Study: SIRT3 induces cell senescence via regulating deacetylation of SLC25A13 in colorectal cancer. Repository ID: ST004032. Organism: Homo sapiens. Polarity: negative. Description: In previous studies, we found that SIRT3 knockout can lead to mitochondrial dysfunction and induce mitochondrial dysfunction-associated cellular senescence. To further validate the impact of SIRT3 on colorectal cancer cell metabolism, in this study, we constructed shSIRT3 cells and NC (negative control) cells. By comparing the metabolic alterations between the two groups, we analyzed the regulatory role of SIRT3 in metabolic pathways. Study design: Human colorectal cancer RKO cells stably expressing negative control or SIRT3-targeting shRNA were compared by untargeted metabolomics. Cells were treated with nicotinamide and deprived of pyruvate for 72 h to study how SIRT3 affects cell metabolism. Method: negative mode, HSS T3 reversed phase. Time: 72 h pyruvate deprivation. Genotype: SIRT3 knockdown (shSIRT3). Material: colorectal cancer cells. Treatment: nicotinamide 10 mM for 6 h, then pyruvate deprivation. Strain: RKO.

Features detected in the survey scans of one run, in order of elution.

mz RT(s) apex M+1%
101.0225 508 1.7e6 -
165.0209 508 6.3e5 18
248.9513 508 5.2e5 -
404.1481 508 4.5e5 -
143.0331 508 3.8e5 -
517.1766 508 3.6e5 -
309.1114 509 5.2e5 -
252.0865 509 4.7e5 -
188.0913 509 2.2e5 -
159.8768 509 2.1e5 -
214.0706 510 1.4e6 -
242.0657 510 1.4e6 -
116.0698 510 6.4e5 -
447.1901 510 5.5e5 -
402.0960 510 5.3e5 -
293.1131 510 5.2e5 -
437.0850 510 3.8e5 -
453.0801 510 2.4e5 -
460.1742 510 2.3e5 -
432.1061 510 2.2e5 -
276.0536 510 1.7e5 -
287.1237 510 6.3e5 -
477.1642 510 4.4e5 -
301.1756 510 1.8e5 -
838.4283 511 1.0e6 -
335.9835 511 9.3e5 -
258.0406 511 7.7e5 -
559.2234 511 6.4e5 -
148.0419 511 5.3e5 -
253.0488 511 4.3e5 -
438.1326 511 4.1e5 -
291.9784 511 3.0e5 -
195.8093 511 3.0e5 -
330.9810 511 2.7e5 -
358.1970 511 2.6e5 -
277.1546 511 2.3e5 -
135.0181 511 2.3e5 -
206.0478 512 1.6e6 -
250.1073 512 1.3e6 -
479.1951 512 7.8e5 -
